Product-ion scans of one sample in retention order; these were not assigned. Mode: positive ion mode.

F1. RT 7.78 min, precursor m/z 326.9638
133.0954  27
174.9942  38
177.1421  33
187.1095  23
211.1444  23
221.1134  47
225.0992  26
233.0866  154
239.0687  30
250.9838  579
253.1192  48
255.1700  25
256.1977  77
257.0679  132
267.1946  53
269.1707  70
271.1511  39
280.0937  23
281.1410  239
283.1649  51
285.0577  32
291.2515  69
297.0814  66
298.9573  50
308.2014  108
309.1300  999
310.1857  82

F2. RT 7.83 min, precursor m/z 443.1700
119.0022  481
129.0379  26
130.9912  60
133.0156  140
135.0828  42
144.9921  24
146.9870  62
149.0613  62
151.0952  24
158.8925  168
251.1132  91
263.1552  31
275.0363  25
279.0736  235
281.1059  73
291.0415  42
293.0324  328
295.0977  45
297.0982  146
305.1249  22
307.0352  28
309.0699  231
321.0316  51
323.1888  41
329.0284  30
349.0261  26
383.2318  107
397.1497  101
399.1819  32
401.9120  63
407.2614  82
408.2462  27
413.1837  375
415.1969  32
425.1194  999
426.2086  102

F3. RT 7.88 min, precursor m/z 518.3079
253.2250  34
280.9253  35
384.2802  40
388.2099  79
393.1481  35
404.2762  50
424.2006  64
431.2721  57
433.2621  36
442.1837  215
443.3085  55
445.2353  141
446.2300  44
458.3450  48
459.1374  58
461.3155  35
462.3371  84
472.3432  90
474.4568  80
475.4286  36
477.0299  80
477.9437  182
482.2719  75
483.3183  220
486.4310  49
488.2925  128
489.2952  45
490.3677  81
495.1648  48
500.2389  722
501.2326  999
502.1724  43
503.3337  57
507.1343  67
508.8191  138
509.8709  103

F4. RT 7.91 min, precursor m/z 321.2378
221.1110  48
233.1282  22
251.1181  999
252.0260  21
275.1660  35
277.2073  24
279.1244  111
291.1674  73
293.0800  33
303.1756  263
304.0591  68

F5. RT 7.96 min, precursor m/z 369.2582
132.9874  237
165.0249  217
195.0181  132
209.0629  199
210.1025  68
241.0508  64
243.1936  35
247.1269  87
253.1549  42
255.1145  660
271.1832  43
277.2515  75
279.1024  53
281.1392  106
291.1861  28
293.1836  176
295.2838  33
297.1177  28
299.0920  904
305.1345  27
309.1100  87
311.2274  34
313.1564  98
323.1578  184
324.2558  35
325.1825  77
327.1598  143
328.0634  38
333.2932  68
334.2555  30
337.1604  46
339.1994  51
341.1523  76
351.1426  999
352.1372  186
360.4170  65

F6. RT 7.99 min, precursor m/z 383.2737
165.0748  278
209.0552  258
247.1396  110
269.1476  999
291.1623  25
313.1238  477
337.1916  62
365.1828  55

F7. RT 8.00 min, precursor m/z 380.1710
107.9656  70
134.9536  43
135.0437  54
173.0529  39
180.9789  162
198.9887  50
242.9544  83
255.0247  70
265.1733  202
266.1801  60
299.0147  999
309.2029  218
333.2349  55
344.9793  52
350.0090  47
362.1947  46

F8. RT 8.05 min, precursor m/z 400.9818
129.0047  28
195.1129  41
201.0404  364
233.1030  34
236.8828  91
255.0868  73
265.1400  164
269.0894  28
281.1255  185
282.1714  48
283.1498  36
285.1308  27
287.1219  125
299.1122  37
300.1862  51
301.1469  50
311.2575  107
312.9572  26
318.9374  999
327.0991  56
329.0920  375
331.1145  271
337.0277  59
345.0764  54
355.1422  101
357.1995  56
365.1863  134
369.1439  62
371.2272  151
373.1939  46
382.2747  114
383.1584  845
384.1097  86
385.9143  200
392.1200  56
392.8065  36

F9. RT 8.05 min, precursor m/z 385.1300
165.0872  999
166.0799  83
166.0914  417
181.1182  41
182.1230  27
209.1129  132
210.1171  94
220.9711  28
247.1647  48
248.1684  88
263.0435  35
269.1703  221
270.1736  364
271.1754  33
314.1992  45
338.2348  47

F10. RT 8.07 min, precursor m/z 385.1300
165.0325  48
166.0449  44
209.0516  45
210.0621  41
220.9211  116
248.1243  22
269.1366  114
270.1492  204
271.1187  34
303.0190  999
313.1759  36
314.1596  128
315.1295  25
367.1733  84

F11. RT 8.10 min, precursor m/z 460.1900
378.0277  332
379.9776  127
414.1626  43
415.3869  46
418.6560  117
425.1382  43
430.3394  33
442.2233  171
443.1789  999
444.0746  21
451.9536  24

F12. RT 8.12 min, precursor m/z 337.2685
147.1080  25
161.1690  24
163.0366  239
175.0130  999
221.1249  60
223.1308  31
237.0716  33
267.1514  586
277.0719  24
281.2060  40
291.2429  41
293.1618  30
295.1432  32
301.2215  46
309.1666  67
319.1240  419
320.0870  86

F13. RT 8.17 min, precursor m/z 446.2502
91.0532  43
106.0769  268
107.0856  23
119.0847  999
133.0638  123
135.0792  40
151.0742  246
156.9637  20
221.1491  96
224.7621  26
233.1498  79
292.7178  21
361.0213  46
371.0854  23

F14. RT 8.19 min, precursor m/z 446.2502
119.0295  669
119.8890  34
133.0288  54
150.9949  186
174.9697  41
251.2346  60
277.1700  33
279.1433  210
295.0263  95
297.0852  52
307.1270  35
309.1803  86
311.2072  44
313.0833  147
327.0604  120
333.1143  47
343.1540  71
358.9140  33
365.1172  51
373.1573  36
387.1584  59
391.1723  69
401.2156  158
402.1851  56
403.2190  60
411.2161  71
412.1892  58
413.2558  107
417.1610  190
419.1493  53
429.1989  999
430.1663  336
431.0854  994
437.7953  63
438.8221  51
439.5398  43

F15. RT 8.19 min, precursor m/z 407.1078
198.9634  258
242.9529  609
281.0411  62
325.0306  999
407.1084  611

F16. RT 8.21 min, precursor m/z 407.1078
243.0114  46
259.1657  21
273.0788  23
319.2159  25
325.0028  999
325.9523  41
333.2984  25
337.2099  44
347.0831  56
351.2024  34
361.1902  52
363.1953  35
371.2849  64
376.9406  37
379.2694  41
389.1320  455
390.2470  84
398.0434  30

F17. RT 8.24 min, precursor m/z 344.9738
213.0066  41
240.9352  65
242.1583  38
269.1458  22
281.1854  25
285.1118  136
288.3313  29
289.0944  45
299.1436  61
301.2154  40
303.1662  38
309.1857  101
310.1623  24
313.2278  59
315.0374  56
317.2226  40
326.1884  175
327.1329  999
328.1304  237
328.9506  127

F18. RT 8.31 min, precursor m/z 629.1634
151.0144  82
181.0247  635
313.1173  47
337.0214  274
369.1793  54
393.0833  999
449.1452  57
493.1097  40
517.0384  32
573.1011  246
629.1634  113

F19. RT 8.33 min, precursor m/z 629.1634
180.9784  27
341.2780  43
342.2903  41
393.0676  299
449.1490  102
493.2002  35
573.1356  999
574.1207  62
611.3207  53
612.2413  29

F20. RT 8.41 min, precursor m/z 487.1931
119.0164  999
199.1570  30
251.1093  33
303.1793  34
308.7211  23
333.2433  25
349.2552  23
353.2180  38
355.2337  28
367.2114  46
371.1325  98
373.1346  26
381.3022  54
399.3384  34
400.2980  39
411.1964  23
413.1182  32
414.2163  26
415.2387  42
417.3077  55
421.0398  22
427.0767  73
429.4087  37
431.1661  67
441.1700  150
443.1920  61
451.3467  57
452.3182  63
455.1371  23
457.2248  156
459.2380  34
468.4817  45
469.1773  856
470.1114  269
478.0757  60
478.9891  67

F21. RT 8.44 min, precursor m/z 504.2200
282.0356  35
297.1100  22
363.2852  32
377.1328  21
385.1612  60
411.0683  29
413.1403  56
422.0572  31
431.1893  240
441.1933  23
444.0309  45
445.2069  47
447.2417  32
448.1906  31
458.1422  29
459.2757  21
460.2886  32
463.0247  27
469.2910  222
472.2140  28
474.1835  26
486.1610  297
487.1880  999
494.6506  44
495.6993  96

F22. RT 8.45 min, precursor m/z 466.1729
135.0063  52
142.0600  42
146.1802  43
178.8433  45
179.0449  62
228.9558  45
284.8121  44
294.3123  105
307.7961  53
337.0203  233
348.3438  66
393.0831  999
410.1222  68
431.4287  51
448.1129  74

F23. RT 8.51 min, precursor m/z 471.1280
119.0148  72
221.1523  49
233.1478  25
251.1957  33
297.2136  28
337.1915  38
357.0893  83
367.2820  25
369.2211  31
370.1673  26
371.1713  195
373.2293  34
377.1656  42
381.3287  61
385.1234  78
395.1942  40
399.2664  28
401.1882  278
411.1973  169
415.2160  60
425.1611  96
427.2429  83
429.3318  26
435.2376  88
436.3248  37
439.1176  55
441.2400  528
443.2754  95
452.2997  62
453.2074  999
454.2279  271
454.9417  26
456.1746  42
461.1953  30
462.1960  48
462.8147  44

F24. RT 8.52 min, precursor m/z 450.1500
119.0851  30
120.0879  32
147.1163  24
260.9904  226
261.9934  48
337.0214  430
338.0248  554
393.0831  341
394.0866  999
450.1509  173

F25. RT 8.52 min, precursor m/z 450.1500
393.0566  336
394.0652  999
395.1056  47
415.2133  20
432.1929  39
433.1642  138

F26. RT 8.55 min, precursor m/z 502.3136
119.0786  40
132.9994  36
309.0911  51
317.1056  38
361.1813  589
367.1123  69
389.1238  34
409.1342  84
415.2262  47
417.7215  49
426.1769  102
429.1281  124
431.2069  38
432.2825  37
435.3084  41
438.1397  42
439.1809  49
441.1982  48
442.2387  98
443.3631  57
456.2360  128
458.1994  57
459.4047  129
460.9344  90
466.2997  82
467.2405  162
471.0114  48
472.2599  418
473.2815  45
474.2355  39
479.7847  67
484.2126  999
485.1783  959
486.0926  87
493.2248  256
494.0341  117

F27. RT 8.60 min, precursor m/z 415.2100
91.0403  32
117.0520  20
119.0231  999
126.9645  71
133.0038  58
151.0659  22
247.0523  32
259.1087  22
277.0297  83
279.0926  45
295.0613  300
397.1324  187
398.1439  30

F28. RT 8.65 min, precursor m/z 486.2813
119.0876  123
202.0552  81
207.1168  200
218.1471  71
238.1161  76
318.0923  284
334.1428  63
336.0985  519
352.0924  424
366.1773  78
372.2100  91
383.2053  59
385.2329  68
397.3246  84
399.1877  68
404.0230  67
405.1886  47
410.1894  68
412.2975  66
413.2842  122
426.1731  65
429.9605  93
440.2478  99
441.2267  65
442.2419  84
443.2541  61
445.0373  49
450.1545  213
451.2324  214
456.2314  49
468.1329  999
469.1749  979
470.4356  103
475.0724  60
476.6604  67
477.5367  189

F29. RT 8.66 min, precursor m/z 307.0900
107.0485  22
120.0436  16
121.0276  550
213.0533  263
233.1494  15
237.1077  20
251.0450  36
307.0944  999

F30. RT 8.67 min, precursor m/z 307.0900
107.0707  80
121.0661  24
173.1123  41
191.1111  25
199.0856  26
201.1073  28
207.0812  44
213.0556  74
219.1647  21
223.1595  27
227.1626  47
233.1156  140
235.1477  51
237.1608  240
247.1282  28
249.1498  20
251.0288  456
251.8383  38
261.1468  163
263.2137  130
265.1964  90
269.3043  24
271.2675  83
272.2982  30
275.1743  36
277.1295  33
279.1865  151
289.1427  999
290.1834  115

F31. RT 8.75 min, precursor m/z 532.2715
303.1898  32
395.2000  20
413.1637  57
415.2689  32
441.2386  158
453.2496  95
459.1095  61
471.2821  42
497.2171  799
497.8303  41
502.3477  21
504.2491  34
513.3035  21
514.3158  171
515.2539  999
523.4695  50

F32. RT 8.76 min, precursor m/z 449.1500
106.0771  20
119.0847  96
120.0882  50
147.1154  35
151.0740  25
163.0144  24
175.0139  21
260.9904  125
337.0214  999
393.0833  513
449.1469  27

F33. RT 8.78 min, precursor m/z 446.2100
119.0405  27
279.0824  55
282.2135  21
295.1010  26
296.1599  22
298.0948  22
335.1819  69
341.9929  25
390.1455  35
400.1625  32
402.3076  21
411.1576  131
427.0946  25
428.1851  271
429.1812  999
430.0930  403
437.4160  28

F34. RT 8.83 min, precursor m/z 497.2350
195.0284  37
213.0757  21
221.1201  29
222.1325  23
223.1290  20
265.1657  22
273.0396  302
285.1056  26
295.1037  42
349.2151  26
379.2447  20
395.1245  156
396.2181  79
397.1924  999
403.0740  23
413.1766  37
437.2090  46
441.1292  584
451.1769  41
453.2274  36
461.1479  47
462.2487  43
467.1130  63
469.2126  48
478.3384  98
479.2474  531
480.2192  137
488.0947  31

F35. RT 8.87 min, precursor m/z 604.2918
265.1895  80
273.0633  30
319.2526  24
375.1086  25
467.1491  56
469.2336  82
485.1592  86
487.3061  53
497.3082  24
513.1863  531
525.3173  59
529.5310  24
530.5923  21
531.2084  136
543.2861  91
561.2133  24
568.3627  32
569.2569  999
574.3214  21
585.6118  21
586.3518  160
587.2482  591
595.9883  25

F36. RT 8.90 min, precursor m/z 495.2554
201.0087  28
219.0234  47
221.0622  304
271.0582  32
277.0828  71
295.2162  22
327.1131  32
347.1971  65
377.1960  72
395.2234  999
439.1357  58
465.2580  20
477.2276  920
478.2592  59

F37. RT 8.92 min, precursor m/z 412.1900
209.0836  171
227.0267  516
394.1637  115
395.1423  999

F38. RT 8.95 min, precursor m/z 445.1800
119.0356  119
132.9972  37
279.0838  169
281.1593  40
295.1188  74
297.1354  235
307.1784  29
311.1209  57
325.1857  23
331.2479  36
333.0940  23
334.1729  32
341.0265  34
351.0831  36
375.2004  31
385.2566  43
389.1769  76
399.2631  69
400.2096  25
401.2025  34
409.2802  34
410.2305  24
413.1645  30
415.1907  35
417.2763  26
426.2745  74
427.2245  631
428.1907  210
429.1078  999
435.9271  40
436.8407  37
445.1785  117

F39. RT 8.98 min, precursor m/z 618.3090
486.1441  22
499.1952  32
507.2597  33
527.0640  36
529.2997  42
538.5450  22
555.3995  23
559.3307  21
560.2402  81
565.3115  44
572.2318  24
574.3208  31
575.3580  28
576.2248  21
582.2008  24
583.2919  471
600.2191  315
601.2934  999
601.9709  32
610.2115  29

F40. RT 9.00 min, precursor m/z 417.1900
119.0346  209
120.0388  74
121.0192  153
127.0753  21
133.0436  22
277.2000  24
279.1851  29
295.0753  63
296.1570  22
297.0659  123
301.1545  24
319.2563  26
347.1176  49
361.1628  42
371.2137  73
373.2089  41
374.1834  87
375.2987  21
381.1635  999
382.2004  29
387.2922  24
389.1565  43
398.2417  22
399.1883  378
400.1442  299
401.0172  89
407.8488  24
408.8463  30

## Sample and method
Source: Homo sapiens
Instrument: LTQ Orbitrap Velos
Preparation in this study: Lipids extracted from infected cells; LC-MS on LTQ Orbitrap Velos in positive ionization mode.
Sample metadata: time: 12 h post-infection; strain: 2B4; treatment: icSARS-CoV infection; material: cells; method: lipidomics, positive ionization, LTQ Orbitrap Velos; dose: MOI 5
Project: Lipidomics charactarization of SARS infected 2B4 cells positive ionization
